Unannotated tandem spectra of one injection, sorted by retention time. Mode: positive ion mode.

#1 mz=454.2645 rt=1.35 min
ms2 <- data.frame(mz = c(180.0748, 183.1113, 211.1028, 215.1403, 227.1048, 228.1354, 229.1195, 229.1534, 230.1123, 244.1270, 245.1284, 307.1353, 436.2391, 454.2637),
  intensity = c(19, 7, 10, 23, 11, 14, 31, 37, 14, 100, 20, 7, 11, 66))

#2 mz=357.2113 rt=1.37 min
ms2 <- data.frame(mz = c(131.1175, 133.0564, 148.0574, 173.0916, 197.1297, 211.1057, 225.1266, 226.1178, 227.0915, 227.1767, 242.1460, 243.1468, 246.1824, 357.2111),
  intensity = c(21, 13, 10, 11, 8, 11, 8, 12, 9, 8, 100, 20, 9, 43))

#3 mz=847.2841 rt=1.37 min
ms2 <- data.frame(mz = c(241.0818, 244.1268, 258.1074, 276.1330, 282.1070, 310.1028, 328.1171, 345.1572, 474.1877, 582.3212, 732.2898, 749.3143, 808.0045, 847.2812),
  intensity = c(14, 27, 9, 23, 12, 11, 22, 11, 32, 11, 9, 18, 23, 100))

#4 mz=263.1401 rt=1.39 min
ms2 <- data.frame(mz = c(86.0985, 110.0730, 120.0792, 129.1035, 150.0594, 157.1317, 158.1377, 159.0887, 185.1268, 195.1118, 244.1659, 245.0940, 245.1391, 263.1386),
  intensity = c(6, 6, 7, 5, 7, 45, 7, 8, 27, 5, 45, 19, 5, 100))

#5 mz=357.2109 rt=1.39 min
ms2 <- data.frame(mz = c(110.0714, 116.0724, 133.0614, 141.1025, 192.0901, 199.1828, 225.1155, 226.1225, 227.1720, 229.1191, 242.1480, 243.1523, 355.1967, 357.2140),
  intensity = c(7, 12, 10, 7, 7, 8, 11, 9, 10, 9, 100, 14, 9, 47))

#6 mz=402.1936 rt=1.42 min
ms2 <- data.frame(mz = c(129.0972, 148.0626, 173.0888, 187.1080, 217.0764, 229.1095, 231.1670, 235.0923, 246.1441, 270.1773, 332.1456, 385.2097, 400.1942, 400.2387),
  intensity = c(32, 55, 38, 55, 38, 34, 37, 37, 51, 97, 58, 35, 44, 100))

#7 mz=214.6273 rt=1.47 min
ms2 <- data.frame(mz = c(84.0288, 84.0445, 85.0467, 86.0983, 130.0496, 157.1295, 158.1184, 173.1257, 185.1290, 185.1600, 195.0803, 199.0897, 199.1116, 213.1208),
  intensity = c(10, 36, 12, 14, 100, 31, 11, 16, 19, 11, 20, 10, 12, 18))

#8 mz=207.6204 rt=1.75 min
ms2 <- data.frame(mz = c(81.0684, 84.0482, 85.0478, 101.0658, 102.0578, 115.0860, 130.0502, 142.0827, 143.1244, 147.0783, 156.0779, 171.1142, 197.0203, 199.1080),
  intensity = c(9, 11, 9, 16, 10, 33, 100, 9, 12, 13, 10, 24, 11, 12))

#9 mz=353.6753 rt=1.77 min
ms2 <- data.frame(mz = c(120.0517, 120.0830, 127.0869, 147.1100, 166.0854, 167.0853, 175.0913, 187.0739, 203.0889, 235.1040, 244.1301, 245.1350, 260.1931, 352.1549),
  intensity = c(20, 24, 22, 25, 19, 32, 100, 35, 36, 30, 66, 24, 65, 27))

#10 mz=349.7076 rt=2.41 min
ms2 <- data.frame(mz = c(120.0672, 143.1179, 144.1221, 171.1122, 172.1122, 183.1482, 184.1514, 199.1078, 211.1429, 217.1175, 268.1605, 294.1752, 312.1928, 318.1653),
  intensity = c(8, 100, 17, 91, 9, 48, 9, 17, 41, 75, 10, 12, 77, 23))

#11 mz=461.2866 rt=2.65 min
ms2 <- data.frame(mz = c(110.0722, 169.1307, 178.1294, 197.1271, 223.1563, 229.1538, 230.1562, 251.1491, 252.1526, 263.1396, 360.1961, 361.1926, 459.2610, 461.2860),
  intensity = c(30, 8, 8, 10, 28, 100, 14, 47, 9, 27, 15, 7, 28, 77))

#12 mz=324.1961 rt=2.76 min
ms2 <- data.frame(mz = c(106.0527, 110.0723, 116.0701, 117.0719, 120.0816, 166.0556, 181.1094, 185.1633, 192.0749, 209.1026, 244.1297, 261.1348, 279.1474, 322.1857),
  intensity = c(4, 5, 100, 6, 5, 10, 10, 8, 12, 29, 12, 6, 7, 24))

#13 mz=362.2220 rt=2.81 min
ms2 <- data.frame(mz = c(86.0971, 104.0508, 143.1171, 169.0971, 169.1369, 171.1107, 183.1488, 227.1013, 229.1250, 244.1256, 245.1084, 245.1317, 284.1976, 360.1889),
  intensity = c(20, 12, 33, 10, 16, 45, 13, 22, 11, 100, 10, 10, 19, 15))

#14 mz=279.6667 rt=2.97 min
ms2 <- data.frame(mz = c(98.0600, 120.0814, 121.0764, 166.0861, 167.1187, 169.1307, 171.1472, 180.1055, 182.1186, 183.1291, 195.1136, 197.1288, 199.1406, 263.1429),
  intensity = c(12, 100, 8, 66, 20, 18, 73, 10, 17, 12, 18, 19, 63, 18))

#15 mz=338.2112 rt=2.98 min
ms2 <- data.frame(mz = c(86.0999, 110.0739, 116.0707, 117.0737, 166.0610, 209.1397, 211.1409, 212.1016, 220.1085, 233.1359, 237.1344, 261.1298, 262.1353, 279.1467),
  intensity = c(4, 4, 100, 6, 9, 5, 6, 4, 16, 4, 49, 12, 5, 5))

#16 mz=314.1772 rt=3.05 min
ms2 <- data.frame(mz = c(86.0951, 120.0784, 132.1012, 155.0815, 183.1456, 217.1325, 218.1341, 229.1530, 245.0733, 245.1277, 246.1331, 252.1314, 275.1567, 302.1444),
  intensity = c(31, 7, 6, 5, 6, 100, 22, 21, 6, 89, 11, 6, 5, 12))

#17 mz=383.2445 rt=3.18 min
ms2 <- data.frame(mz = c(86.0936, 169.1307, 183.1498, 185.1647, 197.1251, 211.1452, 213.1577, 214.1631, 227.1012, 229.1542, 244.1281, 245.1308, 310.2073, 326.2396),
  intensity = c(5, 8, 5, 22, 7, 6, 31, 6, 11, 5, 100, 9, 13, 10))

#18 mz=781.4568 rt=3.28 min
ms2 <- data.frame(mz = c(215.1394, 229.1551, 230.1133, 230.1585, 244.1293, 245.1162, 287.1421, 302.1421, 355.1550, 365.2261, 530.3004, 531.3020, 584.3332, 779.3651),
  intensity = c(60, 100, 26, 22, 24, 49, 16, 19, 17, 15, 68, 40, 16, 16))

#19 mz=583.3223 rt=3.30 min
ms2 <- data.frame(mz = c(116.0682, 120.0833, 183.1507, 203.0954, 229.1531, 230.1108, 240.1677, 245.1219, 252.1320, 288.1125, 326.2008, 388.1849, 410.2224, 439.2622),
  intensity = c(43, 16, 26, 16, 45, 100, 16, 39, 15, 16, 29, 15, 26, 15))

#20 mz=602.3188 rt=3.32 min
ms2 <- data.frame(mz = c(183.1478, 197.1290, 199.1069, 211.1458, 217.1324, 227.1005, 229.1526, 230.1131, 263.1362, 331.1606, 342.2400, 374.1736, 600.3386, 602.3155),
  intensity = c(31, 17, 32, 19, 19, 32, 100, 25, 16, 28, 51, 15, 31, 56))

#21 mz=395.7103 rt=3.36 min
ms2 <- data.frame(mz = c(120.0828, 136.0741, 155.0735, 217.1326, 218.1332, 229.1521, 230.1568, 233.1325, 237.1335, 245.1277, 261.1208, 325.1676, 350.2217, 383.2356),
  intensity = c(26, 12, 11, 28, 9, 100, 11, 16, 10, 47, 38, 9, 9, 10))

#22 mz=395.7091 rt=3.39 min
ms2 <- data.frame(mz = c(116.0702, 155.0799, 166.0612, 211.1407, 229.1522, 230.1584, 237.1347, 245.1285, 247.1452, 251.1535, 261.1243, 286.1801, 350.2064, 351.2171),
  intensity = c(15, 10, 10, 13, 100, 22, 48, 15, 12, 13, 27, 15, 13, 10))

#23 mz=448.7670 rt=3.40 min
ms2 <- data.frame(mz = c(116.0692, 171.1478, 183.1533, 199.1426, 205.1078, 222.1300, 226.1117, 227.1208, 229.1537, 250.1139, 252.1561, 330.6704, 342.1914, 427.2651),
  intensity = c(100, 42, 19, 49, 21, 20, 19, 22, 41, 17, 20, 17, 17, 17))

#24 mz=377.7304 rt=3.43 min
ms2 <- data.frame(mz = c(116.0704, 152.0878, 183.1462, 196.1176, 197.1277, 217.1355, 229.1524, 263.1380, 265.1659, 282.1920, 296.1917, 312.1911, 342.2137, 376.2196),
  intensity = c(23, 9, 18, 9, 26, 12, 100, 10, 10, 25, 10, 10, 9, 11))

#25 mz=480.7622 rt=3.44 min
ms2 <- data.frame(mz = c(201.1172, 211.1419, 215.1349, 226.1175, 229.1538, 235.1472, 244.1297, 245.1290, 263.1400, 302.1511, 310.2020, 357.2169, 399.2090, 454.2604),
  intensity = c(16, 14, 11, 16, 23, 12, 100, 32, 20, 14, 12, 12, 11, 17))

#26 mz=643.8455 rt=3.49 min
ms2 <- data.frame(mz = c(199.1063, 211.1440, 227.1017, 229.1591, 244.1304, 245.1138, 326.1704, 326.2077, 342.1714, 344.1797, 345.1898, 360.1890, 455.2657, 583.3198),
  intensity = c(14, 17, 28, 11, 15, 36, 12, 11, 18, 100, 12, 11, 16, 17))

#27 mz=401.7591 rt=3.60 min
ms2 <- data.frame(mz = c(110.0761, 116.0733, 183.1505, 213.1503, 221.0780, 222.1087, 229.1537, 230.1497, 250.0957, 251.1482, 260.1796, 289.1096, 364.2124, 364.2329),
  intensity = c(9, 15, 13, 11, 10, 12, 100, 10, 12, 37, 9, 10, 10, 16))

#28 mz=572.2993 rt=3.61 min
ms2 <- data.frame(mz = c(116.0698, 171.1464, 197.0917, 199.1434, 215.1255, 217.1302, 229.1529, 230.1112, 230.1536, 244.1284, 245.1236, 316.1639, 344.1791, 572.3054),
  intensity = c(25, 12, 17, 12, 9, 10, 100, 51, 18, 10, 15, 9, 27, 12))

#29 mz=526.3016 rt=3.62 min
ms2 <- data.frame(mz = c(116.0703, 171.0901, 183.1423, 199.1721, 215.1382, 223.1381, 229.1507, 236.1327, 244.1295, 245.1231, 263.1311, 264.1311, 326.2165, 526.2956),
  intensity = c(57, 41, 32, 34, 71, 32, 100, 40, 30, 29, 30, 62, 30, 83))

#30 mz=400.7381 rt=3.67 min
ms2 <- data.frame(mz = c(110.0721, 116.0705, 117.0685, 155.0778, 175.1049, 220.0780, 229.1520, 233.1237, 251.1426, 261.1253, 268.1372, 303.1617, 362.1854, 399.1940),
  intensity = c(8, 100, 7, 4, 8, 4, 6, 16, 5, 5, 4, 6, 20, 4))

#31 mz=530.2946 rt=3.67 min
ms2 <- data.frame(mz = c(116.0724, 155.0726, 183.1495, 215.1396, 217.1354, 226.1149, 229.1537, 230.1571, 244.1232, 245.1167, 283.1074, 302.1497, 340.1602, 530.2992),
  intensity = c(10, 14, 11, 31, 25, 11, 100, 14, 11, 29, 10, 11, 10, 69))

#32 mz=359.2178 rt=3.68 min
ms2 <- data.frame(mz = c(116.0685, 133.0640, 144.0455, 149.1068, 166.0625, 213.1098, 220.0790, 229.1051, 229.1458, 230.1510, 244.1318, 251.1241, 279.1267, 297.1348),
  intensity = c(100, 60, 49, 41, 40, 35, 33, 41, 86, 43, 47, 59, 66, 45))

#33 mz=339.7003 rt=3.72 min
ms2 <- data.frame(mz = c(105.0344, 116.0698, 117.0753, 183.0929, 185.1070, 195.0908, 212.1164, 213.1212, 223.0833, 280.1836, 308.1802, 325.1989, 326.1892, 336.1682),
  intensity = c(11, 100, 8, 11, 35, 10, 88, 8, 15, 8, 6, 32, 6, 8))

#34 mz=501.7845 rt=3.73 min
ms2 <- data.frame(mz = c(116.0686, 136.0757, 185.1632, 213.1598, 217.1321, 229.1534, 230.1582, 245.1273, 261.1216, 286.1759, 376.2201, 383.2270, 384.2291, 399.2017),
  intensity = c(7, 12, 41, 48, 18, 100, 14, 28, 9, 25, 17, 73, 15, 11))

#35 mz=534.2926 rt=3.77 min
ms2 <- data.frame(mz = c(116.0647, 169.1335, 183.1472, 215.1343, 229.1520, 235.1174, 242.1503, 245.1126, 246.1175, 253.1303, 262.1210, 342.1831, 344.1781, 419.2617),
  intensity = c(14, 9, 15, 12, 51, 8, 12, 100, 11, 12, 8, 13, 8, 9))

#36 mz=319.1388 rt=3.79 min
ms2 <- data.frame(mz = c(153.1002, 157.0374, 163.0638, 203.1313, 213.0649, 214.0995, 231.1230, 232.1191, 233.1320, 275.1576, 277.1290, 278.1326, 279.0516, 319.1391),
  intensity = c(3, 3, 6, 3, 3, 4, 27, 4, 3, 3, 37, 5, 3, 100))

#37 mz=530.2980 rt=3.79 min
ms2 <- data.frame(mz = c(116.0661, 120.0847, 155.0805, 169.1370, 183.1488, 229.1525, 230.1579, 244.1319, 245.1180, 257.1288, 302.1431, 360.1932, 397.2960, 530.2905),
  intensity = c(9, 11, 11, 14, 15, 100, 8, 13, 11, 8, 18, 9, 8, 25))

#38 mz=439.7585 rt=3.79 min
ms2 <- data.frame(mz = c(86.0963, 113.0689, 116.0729, 120.0848, 197.1266, 212.1462, 229.1529, 230.1169, 231.1165, 255.1593, 261.1359, 275.1536, 326.2028, 327.1777),
  intensity = c(31, 28, 100, 26, 44, 29, 92, 45, 42, 39, 26, 33, 26, 26))

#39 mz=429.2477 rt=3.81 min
ms2 <- data.frame(mz = c(110.0656, 116.0723, 158.0842, 171.0906, 172.0963, 183.1518, 204.1456, 227.1531, 229.1544, 298.1722, 316.1101, 316.1677, 317.1636, 429.2500),
  intensity = c(12, 12, 20, 22, 10, 10, 12, 50, 18, 77, 11, 33, 13, 100))

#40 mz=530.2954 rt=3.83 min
ms2 <- data.frame(mz = c(110.0736, 116.0722, 136.0797, 195.1148, 215.1424, 217.1298, 228.1271, 229.1535, 230.1622, 244.1275, 245.1123, 301.1638, 302.1502, 530.3008),
  intensity = c(18, 20, 17, 16, 16, 33, 13, 100, 33, 21, 13, 14, 20, 74))

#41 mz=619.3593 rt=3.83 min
ms2 <- data.frame(mz = c(171.1417, 183.1487, 217.1355, 227.1051, 229.1186, 229.1537, 230.1082, 244.1259, 245.1163, 312.2232, 342.1777, 344.1812, 345.1860, 360.1985),
  intensity = c(33, 49, 34, 55, 39, 100, 35, 32, 52, 29, 43, 98, 35, 33))

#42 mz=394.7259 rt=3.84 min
ms2 <- data.frame(mz = c(116.0718, 154.1281, 164.0507, 176.0116, 180.0875, 194.1172, 211.1576, 220.1079, 223.1412, 229.1515, 230.1648, 237.1439, 279.1383, 332.1218),
  intensity = c(24, 15, 13, 16, 12, 24, 17, 13, 100, 26, 18, 17, 35, 14))

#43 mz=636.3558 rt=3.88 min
ms2 <- data.frame(mz = c(116.0719, 166.0856, 199.1049, 199.1488, 200.1472, 227.1033, 229.1489, 245.1176, 265.1571, 326.1759, 358.2017, 491.2517, 583.3232, 584.3277),
  intensity = c(27, 92, 31, 26, 25, 100, 30, 43, 31, 26, 25, 40, 39, 39))

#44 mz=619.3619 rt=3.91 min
ms2 <- data.frame(mz = c(183.1523, 213.1618, 217.1262, 229.1524, 231.1193, 244.1295, 245.1198, 312.2152, 342.1838, 344.1754, 475.9951, 540.0102, 583.3477, 584.3326),
  intensity = c(30, 41, 33, 65, 36, 32, 100, 34, 45, 55, 41, 41, 35, 36))

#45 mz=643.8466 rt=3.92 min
ms2 <- data.frame(mz = c(199.1033, 213.1211, 213.1561, 217.1296, 227.1040, 229.1560, 241.1551, 245.1093, 342.1801, 344.1819, 345.1852, 455.2736, 583.3281, 584.3222),
  intensity = c(22, 15, 17, 16, 26, 36, 19, 18, 20, 100, 27, 13, 37, 17))

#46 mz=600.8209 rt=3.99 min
ms2 <- data.frame(mz = c(183.1490, 217.1330, 229.1561, 230.1152, 234.1311, 235.1416, 286.1767, 302.1472, 326.2155, 383.2307, 384.2365, 399.2083, 411.2218, 574.2882),
  intensity = c(16, 16, 95, 18, 13, 13, 38, 15, 13, 100, 19, 17, 55, 20))

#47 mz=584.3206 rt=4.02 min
ms2 <- data.frame(mz = c(120.0796, 199.1121, 211.1543, 229.1472, 230.1002, 231.1279, 261.1345, 325.1872, 326.2098, 342.1833, 344.1850, 441.2605, 469.2504, 584.3282),
  intensity = c(24, 28, 29, 25, 36, 39, 22, 40, 100, 33, 45, 22, 28, 25))

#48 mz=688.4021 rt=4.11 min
ms2 <- data.frame(mz = c(183.1516, 199.1099, 211.1420, 222.1221, 229.1495, 230.1586, 244.1233, 245.1224, 250.1162, 342.1819, 344.1788, 363.2026, 583.3214, 688.4020),
  intensity = c(26, 23, 49, 30, 28, 21, 21, 32, 66, 22, 81, 34, 43, 100))

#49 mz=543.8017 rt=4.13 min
ms2 <- data.frame(mz = c(116.0688, 117.0769, 207.1141, 211.1476, 229.1281, 229.1555, 233.1354, 240.1732, 255.1168, 261.1496, 285.1686, 365.1732, 477.2611, 523.7585),
  intensity = c(100, 18, 12, 11, 17, 53, 12, 11, 13, 24, 11, 11, 11, 11))

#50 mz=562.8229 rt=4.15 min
ms2 <- data.frame(mz = c(118.0842, 171.1458, 199.0977, 199.1407, 215.1340, 217.1256, 227.1039, 229.1535, 245.1162, 261.1533, 344.1839, 345.1848, 472.2387, 556.2609),
  intensity = c(27, 20, 17, 51, 16, 24, 19, 58, 38, 27, 100, 36, 17, 16))

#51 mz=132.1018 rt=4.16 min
ms2 <- data.frame(mz = c(86.0962, 90.8952, 105.0727, 132.1049),
  intensity = c(100, 21, 33, 94))

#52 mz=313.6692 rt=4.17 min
ms2 <- data.frame(mz = c(116.0656, 127.1102, 183.1506, 194.1136, 200.1666, 206.0336, 206.0606, 227.0719, 268.1416, 273.1306, 274.1390, 277.2033, 297.1364, 301.1236),
  intensity = c(45, 18, 17, 18, 19, 22, 28, 20, 17, 100, 42, 36, 19, 31))

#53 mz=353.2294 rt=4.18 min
ms2 <- data.frame(mz = c(95.0454, 179.1171, 180.1260, 184.0804, 192.0871, 195.0894, 209.1162, 235.1140, 240.1723, 246.1233, 251.0747, 260.1405, 309.0728, 353.2276),
  intensity = c(23, 52, 20, 19, 20, 19, 19, 45, 30, 20, 17, 17, 24, 100))

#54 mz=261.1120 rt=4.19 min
ms2 <- data.frame(mz = c(150.0523, 214.0990, 219.0934, 233.1332, 243.1530, 244.1032),
  intensity = c(100, 68, 47, 46, 47, 44))

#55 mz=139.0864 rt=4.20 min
ms2 <- data.frame(mz = c(109.0693, 121.0571, 121.0735, 139.0828),
  intensity = c(5, 16, 37, 100))

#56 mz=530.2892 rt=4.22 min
ms2 <- data.frame(mz = c(116.0759, 117.0753, 141.0869, 155.0846, 177.1060, 229.1530, 230.1583, 233.1156, 236.1080, 245.1195, 271.1022, 299.1423, 423.2971, 494.1909),
  intensity = c(34, 15, 17, 23, 26, 100, 17, 22, 16, 16, 14, 15, 15, 16))

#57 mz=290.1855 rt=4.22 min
ms2 <- data.frame(mz = c(110.0643, 116.0653, 222.0525, 223.1330, 223.1573, 233.1926, 237.1791, 247.1256, 248.1303, 251.1402, 252.1455, 261.0897, 264.1086, 290.1866),
  intensity = c(19, 11, 16, 10, 14, 11, 11, 14, 12, 20, 9, 14, 10, 100))

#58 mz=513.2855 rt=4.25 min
ms2 <- data.frame(mz = c(141.0689, 174.1260, 199.1338, 215.1373, 225.1556, 227.1087, 229.1574, 245.1117, 246.1053, 255.1109, 273.1958, 283.1198, 313.0890, 456.2411),
  intensity = c(19, 25, 44, 41, 17, 21, 35, 100, 22, 19, 35, 19, 18, 17))

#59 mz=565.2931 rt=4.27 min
ms2 <- data.frame(mz = c(118.0847, 171.1428, 193.0959, 199.1419, 213.0885, 221.0882, 229.1506, 230.1153, 245.1146, 280.1575, 342.1750, 344.1806, 456.2659, 472.2516),
  intensity = c(32, 25, 96, 45, 31, 39, 30, 100, 31, 27, 35, 73, 25, 30))

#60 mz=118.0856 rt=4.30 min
ms2 <- data.frame(mz = c(117.7131, 118.0652, 118.0877, 118.1414),
  intensity = c(12, 12, 100, 4))

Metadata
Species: Staphylococcus capitis
Instrument: maXis
Study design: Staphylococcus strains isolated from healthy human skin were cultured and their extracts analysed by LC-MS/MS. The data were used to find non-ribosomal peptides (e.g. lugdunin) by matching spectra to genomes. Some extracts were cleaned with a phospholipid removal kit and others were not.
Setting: healthy human skin isolate
Material: bacterial culture supernatant extract
Extract: methanol
Medium: Tryptic Soy Broth
Dataset: Staphylococcus healthy skin isolates
